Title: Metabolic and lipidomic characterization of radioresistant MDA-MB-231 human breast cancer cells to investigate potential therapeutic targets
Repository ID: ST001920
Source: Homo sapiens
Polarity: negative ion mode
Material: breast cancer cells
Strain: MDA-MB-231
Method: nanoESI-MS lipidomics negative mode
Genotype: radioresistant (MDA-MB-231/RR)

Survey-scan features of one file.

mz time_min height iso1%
640.2 1.21 3.0e3 -
581.2 1.21 3.0e3 -
593.3 1.21 2.9e3 -
718.6 1.21 4.7e3 -
576.1 1.21 4.2e3 -
749.6 1.21 3.7e3 -
642.1 1.21 3.3e3 -
577.4 1.21 2.9e3 -
510.5 1.21 2.9e3 -
606.7 1.21 6.3e3 -
861.6 1.21 4.3e3 -
605.7 1.21 3.0e3 -
641.7 1.21 2.8e3 -
568.2 1.21 6.1e3 -
775.6 1.21 5.1e3 -
598.1 1.21 3.6e3 -
1062.2 1.21 3.5e3 -
693.6 1.21 3.5e3 -
587.7 1.22 4.9e3 -
580.0 1.22 4.6e3 -
604.9 1.22 3.0e3 -
633.6 1.22 2.9e3 -
759.7 1.22 6.1e3 -
557.1 1.22 4.9e3 -
1062.7 1.22 4.4e3 -
567.2 1.22 5.0e3 -
719.6 1.22 4.4e3 -
774.3 1.22 3.8e3 -
831.9 1.22 3.3e3 -
599.7 1.22 2.9e3 -
533.2 1.22 2.7e3 -
764.5 1.22 2.7e3 -
834.6 1.22 3.9e3 -
806.1 1.22 3.7e3 -
749.8 1.22 3.0e3 -
557.7 1.22 2.8e3 -
523.1 1.22 2.6e3 -
805.6 1.23 5.0e3 -
1042.8 1.23 3.1e3 60
604.3 1.23 2.7e3 -
